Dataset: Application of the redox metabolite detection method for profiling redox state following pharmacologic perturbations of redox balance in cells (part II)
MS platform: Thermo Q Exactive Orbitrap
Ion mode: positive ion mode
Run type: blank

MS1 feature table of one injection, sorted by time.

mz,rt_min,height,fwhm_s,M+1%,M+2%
206.066,15.48,2.4e4,11,-,-
182.190,15.48,2.3e4,13,-,-
294.205,15.48,2.2e4,11,-,-
302.868,15.48,2.0e4,13,-,-
221.017,15.51,3.5e4,33,-,-
758.218,15.51,2.5e4,13,-,-
359.921,15.51,2.4e4,20,-,-
221.117,15.51,2.4e4,11,-,-
102.091,15.51,2.3e4,18,-,-
127.112,15.51,2.2e4,15,-,-
358.233,15.55,3.3e4,182,-,-
685.201,15.55,3.1e4,24,-,-
198.123,15.55,3.1e4,35,-,-
285.181,15.55,2.6e4,11,-,-
112.087,15.55,2.4e4,9,-,-
223.180,15.55,2.4e4,11,-,-
236.164,15.55,2.4e4,18,-,-
215.094,15.55,2.3e4,11,-,-
403.304,15.55,1.9e4,11,-,-
157.086,15.55,1.8e4,9,-,-
209.164,15.55,1.7e4,9,-,-
257.152,15.59,3.8e4,22,-,-
448.362,15.59,3.1e4,39,-,-
230.174,15.59,2.9e4,26,-,-
415.210,15.59,2.4e4,9,-,-
113.115,15.59,2.3e4,9,-,-
111.055,15.59,2.2e4,13,-,-
183.138,15.59,2.2e4,20,-,-
224.164,15.62,3.5e4,13,-,-
139.075,15.62,2.9e4,18,-,-
252.122,15.62,2.7e4,42,-,-
213.184,15.62,2.6e4,20,-,-
210.196,15.62,2.5e4,9,-,-
236.112,15.66,3.4e4,24,-,-
177.148,15.66,3.0e4,31,-,-
185.153,15.66,2.9e4,9,-,-
431.383,15.66,2.9e4,11,-,-
177.957,15.66,2.8e4,15,-,-
179.063,15.66,2.5e4,11,-,-
193.122,15.66,2.2e4,9,-,-
223.096,15.66,2.1e4,11,-,-
156.990,15.66,1.7e4,9,-,-
447.346,15.70,3.8e4,15,-,-
464.143,15.70,3.4e4,11,-,-
115.964,15.70,2.5e4,15,-,-
184.133,15.70,2.4e4,9,-,-
254.174,15.70,2.4e4,20,-,-
233.189,15.70,2.3e4,18,-,-
532.383,15.70,2.3e4,9,-,-
214.180,15.70,2.3e4,9,-,-
284.926,15.73,3.4e4,11,-,-
280.162,15.73,3.4e4,55,-,-
185.117,15.73,3.1e4,103,-,-
758.218,15.73,3.0e4,9,-,-
197.153,15.73,2.8e4,13,-,-
106.086,15.73,2.7e4,9,-,-
373.097,15.73,2.7e4,11,-,-
247.165,15.73,2.5e4,15,-,-
157.097,15.73,2.3e4,13,-,-
165.091,15.73,2.3e4,15,-,-
199.996,15.73,2.1e4,9,-,-
212.164,15.77,3.8e4,162,-,-
123.080,15.77,3.1e4,28,-,-
233.174,15.77,3.1e4,37,-,-
238.143,15.77,2.7e4,37,-,-
206.066,15.77,2.6e4,33,-,-
176.923,15.77,2.6e4,24,-,-
102.091,15.77,2.5e4,9,-,-
113.115,15.77,2.4e4,9,-,-
175.111,15.77,2.4e4,9,-,-
157.133,15.77,2.1e4,9,-,-
200.938,15.77,2.0e4,15,-,-
213.094,15.81,3.9e4,64,-,-
136.075,15.81,3.7e4,35,-,-
225.020,15.81,2.7e4,20,-,-
127.112,15.81,2.6e4,9,-,-
285.182,15.81,2.5e4,13,-,-
166.975,15.81,2.4e4,13,-,-
247.226,15.81,1.8e4,11,-,-
174.947,15.81,1.7e4,9,-,-
193.158,15.84,3.7e4,44,-,-
217.107,15.84,3.1e4,11,-,-
111.117,15.84,2.9e4,59,-,-
488.357,15.84,2.8e4,15,-,-
123.091,15.84,2.8e4,33,-,-
158.081,15.84,2.6e4,11,-,-
292.141,15.84,2.5e4,11,-,-
195.138,15.84,2.5e4,18,-,-
186.185,15.84,2.2e4,9,-,-
118.068,15.84,2.1e4,9,-,-
160.097,15.84,1.8e4,11,-,-
144.138,15.88,3.6e4,88,-,-
117.091,15.88,3.6e4,120,-,-
183.101,15.88,3.5e4,33,-,-
226.904,15.88,3.0e4,26,-,-
275.175,15.88,2.8e4,24,-,-
156.138,15.88,2.7e4,37,-,-
148.172,15.88,2.3e4,20,-,-
137.096,15.88,2.3e4,20,-,-
201.159,15.88,2.2e4,11,-,-
240.918,15.88,2.2e4,22,-,-
111.055,15.92,2.6e4,9,-,-
178.035,15.92,2.5e4,39,-,-
198.149,15.92,2.2e4,11,-,-
260.996,15.92,2.1e4,9,-,-
162.099,15.92,1.9e4,15,-,-
215.973,15.92,1.9e4,11,-,-
221.023,15.92,1.8e4,9,-,-
447.346,15.95,3.9e4,15,-,-
274.910,15.95,3.7e4,24,-,-
261.945,15.95,3.7e4,35,-,-
274.056,15.95,3.4e4,66,-,-
207.174,15.95,3.2e4,46,-,-
362.897,15.95,3.1e4,9,-,-
261.242,15.95,3.1e4,26,-,-
431.383,15.95,3.0e4,15,-,-
351.936,15.95,2.9e4,35,-,-
576.409,15.95,2.6e4,15,-,-
304.175,15.95,2.5e4,28,-,-
178.130,15.95,2.3e4,28,-,-
142.122,15.99,3.6e4,83,-,-
181.122,15.99,2.8e4,33,-,-
415.210,15.99,2.4e4,33,-,-
113.060,16.03,3.3e4,46,-,-
89.060,16.03,2.4e4,20,-,-
256.983,16.03,2.4e4,24,-,-
210.196,16.03,2.3e4,13,-,-
80.049,16.03,2.2e4,9,-,-
179.063,16.03,2.2e4,20,-,-
204.226,16.03,1.9e4,15,-,-
159.065,16.06,2.4e4,26,-,-
183.138,16.06,2.3e4,28,-,-
239.128,16.06,2.3e4,18,-,-
221.117,16.06,2.2e4,20,-,-
129.091,16.06,2.1e4,9,-,-
156.102,16.06,2.1e4,11,-,-
115.964,16.06,2.0e4,9,-,-
166.975,16.06,1.7e4,9,-,-
165.054,16.06,1.6e4,9,-,-
187.944,16.10,3.6e4,90,-,-
188.129,16.10,2.1e4,9,-,-
256.165,16.13,2.7e4,26,-,-
532.383,16.13,2.2e4,11,-,-
464.143,16.17,3.3e4,46,-,-
225.020,16.17,3.2e4,18,-,-
284.926,16.17,2.9e4,31,-,-
550.216,16.17,2.9e4,48,-,-
302.868,16.17,2.9e4,15,-,-
183.101,16.17,2.7e4,22,-,-
184.181,16.17,2.6e4,20,-,-
359.921,16.17,2.4e4,9,-,-
180.102,16.17,2.3e4,11,-,-
221.023,16.17,2.0e4,9,-,-
229.235,16.17,1.8e4,9,-,-
582.271,16.21,3.9e4,9,-,-
162.076,16.21,3.2e4,31,-,-
259.962,16.21,3.0e4,55,-,-
102.091,16.21,2.9e4,22,-,-
201.159,16.21,2.8e4,11,-,-
215.164,16.21,2.8e4,15,-,-
119.039,16.21,2.5e4,15,-,-
300.201,16.21,2.4e4,11,-,-
294.227,16.21,2.1e4,15,-,-
107.070,16.21,2.1e4,18,-,-
137.096,16.21,1.9e4,11,-,-
73.065,16.21,1.8e4,9,-,-
174.992,16.24,3.2e4,103,-,-
148.172,16.24,2.7e4,11,-,-
160.097,16.24,1.7e4,9,-,-
367.295,16.28,3.6e4,37,-,-
300.644,16.28,3.5e4,28,-,-
128.070,16.28,3.4e4,15,-,-
198.127,16.28,3.2e4,55,-,-
399.249,16.28,3.2e4,103,-,-
142.086,16.28,3.1e4,72,-,-
170.117,16.28,2.8e4,11,-,-
157.133,16.28,2.6e4,20,-,-
215.094,16.28,2.6e4,15,-,-
156.138,16.28,2.4e4,20,-,-
199.996,16.28,2.3e4,22,-,-
163.111,16.28,2.3e4,9,-,-
156.102,16.28,2.2e4,15,-,-
121.101,16.28,2.2e4,11,-,-
209.164,16.28,1.9e4,13,-,-
253.179,16.32,4.3e4,112,-,-
197.153,16.32,4.0e4,33,-,-
155.118,16.32,3.9e4,70,-,-
195.088,16.32,3.5e4,68,-,-
74.060,16.32,3.5e4,57,-,-
102.013,16.32,3.1e4,15,-,-
106.086,16.32,3.1e4,55,-,-
84.011,16.32,3.0e4,48,-,-
89.060,16.32,2.8e4,55,-,-
138.055,16.32,2.8e4,11,-,-
421.320,16.32,2.7e4,15,-,-
107.085,16.32,2.4e4,9,-,-
256.263,16.35,3.3e4,114,-,-
131.085,16.35,2.6e4,11,-,-
215.973,16.35,2.3e4,20,-,-
214.180,16.35,2.2e4,18,-,-
220.887,16.35,1.7e4,13,-,-
146.159,16.39,4.2e4,11,-,-
206.066,16.39,3.7e4,13,-,-
308.885,16.43,4.1e4,28,-,-
174.001,16.43,2.7e4,20,-,-
195.138,16.43,2.4e4,24,-,-
180.102,16.43,2.1e4,11,-,-
125.060,16.43,2.0e4,11,-,-
168.123,16.43,1.9e4,18,-,-
318.901,16.43,1.8e4,9,-,-
244.902,16.46,3.7e4,48,-,-
285.181,16.46,3.3e4,9,-,-
247.165,16.46,2.5e4,11,-,-
115.964,16.46,2.1e4,13,-,-
176.092,16.46,1.9e4,9,-,-
142.086,16.50,3.5e4,59,-,-
139.075,16.50,2.8e4,46,-,-
357.282,16.50,2.5e4,15,-,-
212.033,16.50,2.5e4,9,-,-
219.971,16.50,2.0e4,11,-,-
176.923,16.50,1.9e4,9,-,-
151.075,16.50,1.6e4,9,-,-
257.153,16.54,3.4e4,11,-,-
236.112,16.54,3.1e4,35,-,-
233.174,16.54,3.0e4,26,-,-
351.937,16.54,2.3e4,11,-,-
121.039,16.54,1.8e4,11,-,-
300.904,16.57,2.4e4,15,-,-
163.111,16.57,2.1e4,13,-,-
257.967,16.61,3.7e4,160,-,-
238.897,16.61,3.0e4,26,-,-
226.904,16.61,2.9e4,33,-,-
158.081,16.61,2.8e4,11,-,-
275.175,16.61,2.7e4,44,-,-
175.111,16.61,2.6e4,9,-,-
109.101,16.61,2.6e4,11,-,-
220.925,16.61,2.3e4,15,-,-
102.013,16.65,3.5e4,28,-,-
445.119,16.65,3.3e4,33,-,-
170.117,16.65,3.2e4,142,-,-
102.055,16.65,3.2e4,11,-,-
207.159,16.65,3.1e4,24,-,-
111.117,16.65,3.0e4,33,-,-
178.130,16.65,3.0e4,31,-,-
217.107,16.65,2.8e4,39,-,-
260.996,16.65,2.6e4,15,-,-
612.180,16.65,2.6e4,22,-,-
230.174,16.68,3.5e4,171,-,-
193.158,16.68,3.1e4,46,-,-
685.200,16.68,2.8e4,37,-,-
113.060,16.68,2.8e4,15,-,-
304.174,16.68,2.6e4,57,-,-
132.065,16.68,2.6e4,28,-,-
275.090,16.68,2.6e4,28,-,-
198.127,16.68,2.5e4,20,-,-
144.174,16.68,2.5e4,20,-,-
256.983,16.68,2.4e4,18,-,-
121.958,16.68,2.0e4,9,-,-
225.020,16.72,3.5e4,22,-,-
550.216,16.72,2.9e4,18,-,-
351.936,16.72,2.4e4,15,-,-
155.990,16.72,2.3e4,28,-,-
213.184,16.72,2.3e4,13,-,-
162.099,16.72,2.1e4,13,-,-
170.925,16.72,2.1e4,31,-,-
159.065,16.72,2.0e4,9,-,-
98.984,16.76,4.0e4,72,-,-
219.195,16.76,3.6e4,173,-,-
758.217,16.76,2.9e4,18,-,-
210.196,16.76,2.8e4,26,-,-
239.128,16.76,2.7e4,11,-,-
127.112,16.76,2.3e4,20,-,-
219.970,16.76,2.2e4,13,-,-
193.094,16.76,1.9e4,13,-,-
237.169,16.76,1.8e4,9,-,-
128.107,16.79,3.7e4,114,-,-
132.102,16.83,4.1e4,326,-,-
257.152,16.83,3.2e4,22,-,-
191.128,16.83,2.6e4,22,-,-
256.175,16.83,2.3e4,11,-,-
233.189,16.83,1.9e4,11,-,-
337.939,16.83,1.9e4,13,-,-
181.122,16.86,3.5e4,57,-,-
357.282,16.86,2.8e4,33,-,-
277.179,16.86,2.6e4,22,-,-
332.998,16.86,2.3e4,31,-,-
116.107,16.86,2.3e4,13,-,-
220.925,16.86,2.3e4,11,-,-
223.169,16.86,1.7e4,15,-,-
365.206,16.90,4.1e4,39,-,-
194.154,16.90,3.6e4,83,-,-
223.180,16.90,2.6e4,9,-,-
448.362,16.90,2.5e4,37,-,-
247.165,16.90,2.4e4,18,-,-
132.065,16.90,2.4e4,15,-,-
95.060,16.90,2.2e4,20,-,-
103.955,16.90,1.6e4,9,-,-
612.180,16.94,3.2e4,22,-,-
128.070,16.94,3.1e4,44,-,-
274.056,16.94,2.9e4,28,-,-
102.091,16.94,2.9e4,15,-,-
127.112,16.94,2.6e4,11,-,-
215.973,16.94,2.4e4,20,-,-
254.174,16.94,2.3e4,11,-,-
252.159,16.94,2.3e4,9,-,-
123.091,16.94,2.2e4,28,-,-
274.993,16.94,2.2e4,18,-,-
166.975,16.94,2.2e4,9,-,-
227.200,16.94,2.1e4,9,-,-
388.253,16.94,1.6e4,9,-,-
193.133,16.97,4.2e4,70,-,-
280.162,16.97,3.3e4,39,-,-
199.996,16.97,2.7e4,28,-,-
284.926,16.97,2.5e4,26,-,-
285.182,16.97,2.5e4,37,-,-
137.096,16.97,2.4e4,13,-,-
196.967,16.97,2.3e4,28,-,-
212.033,16.97,2.2e4,22,-,-
186.185,16.97,2.1e4,15,-,-
101.060,17.01,3.6e4,138,-,-
174.001,17.01,3.5e4,35,-,-
219.970,17.01,3.2e4,31,-,-
198.127,17.01,3.0e4,46,-,-
359.921,17.01,3.0e4,64,-,-
120.044,17.01,2.2e4,13,-,-
232.169,17.01,2.2e4,28,-,-
211.107,17.01,2.0e4,11,-,-
214.939,17.01,1.9e4,11,-,-
177.148,17.05,4.1e4,70,-,-
300.904,17.05,2.9e4,20,-,-
274.910,17.05,2.8e4,11,-,-
201.159,17.05,2.5e4,33,-,-
156.138,17.05,2.4e4,28,-,-
280.983,17.05,2.1e4,20,-,-
252.122,17.05,1.9e4,9,-,-
200.128,17.05,1.8e4,11,-,-
103.955,17.05,1.7e4,13,-,-
261.945,17.08,3.0e4,9,-,-
226.904,17.08,2.9e4,33,-,-
183.138,17.08,2.6e4,48,-,-
123.080,17.08,2.2e4,11,-,-
159.149,17.08,1.9e4,11,-,-
146.159,17.12,4.2e4,9,-,-
225.196,17.12,3.5e4,15,-,-
174.947,17.12,2.8e4,18,-,-
109.101,17.12,2.6e4,13,-,-
256.165,17.12,2.3e4,24,-,-
275.090,17.12,2.2e4,22,-,-
118.068,17.12,1.9e4,9,-,-
212.103,17.16,3.4e4,33,-,-
178.035,17.16,3.0e4,50,-,-
204.226,17.16,2.8e4,9,-,-
225.020,17.16,2.6e4,15,-,-
332.005,17.16,2.3e4,11,-,-
294.205,17.16,2.3e4,11,-,-
275.174,17.16,2.2e4,37,-,-
157.097,17.16,2.0e4,11,-,-
576.408,17.16,1.8e4,13,-,-
226.158,17.19,3.9e4,276,-,-
215.094,17.19,3.3e4,59,-,-
277.179,17.19,3.1e4,39,-,-
262.143,17.19,2.8e4,28,-,-
176.091,17.19,2.6e4,18,-,-
215.973,17.19,2.5e4,11,-,-
111.117,17.19,2.2e4,20,-,-
121.039,17.19,2.2e4,9,-,-
254.175,17.19,2.1e4,13,-,-
111.055,17.19,2.1e4,13,-,-
122.060,17.19,1.8e4,11,-,-
197.153,17.23,3.7e4,46,-,-
142.122,17.23,3.6e4,48,-,-
374.062,17.23,3.3e4,123,-,-
367.294,17.23,3.1e4,35,-,-
112.087,17.23,2.5e4,11,-,-
532.383,17.23,2.4e4,11,-,-
223.180,17.23,2.3e4,18,-,-
100.076,17.23,2.3e4,15,-,-
300.644,17.27,3.2e4,13,-,-
123.091,17.27,2.6e4,22,-,-
169.086,17.27,2.5e4,13,-,-
213.184,17.27,2.4e4,9,-,-
127.112,17.27,2.1e4,15,-,-
221.016,17.30,3.7e4,112,-,-
207.174,17.30,3.3e4,31,-,-
178.956,17.30,3.2e4,50,-,-
261.945,17.30,3.1e4,26,-,-
121.101,17.30,2.1e4,20,-,-
120.044,17.30,2.0e4,11,-,-
116.070,17.30,2.0e4,9,-,-
79.021,17.30,1.8e4,9,-,-
239.128,17.30,1.8e4,13,-,-
185.153,17.34,3.1e4,74,-,-
84.011,17.34,3.0e4,9,-,-
191.127,17.34,2.7e4,11,-,-
116.107,17.34,2.2e4,11,-,-
176.923,17.34,2.1e4,13,-,-
440.266,17.34,2.1e4,9,-,-
156.138,17.34,2.0e4,13,-,-
220.925,17.34,2.0e4,9,-,-
83.014,17.34,1.8e4,15,-,-
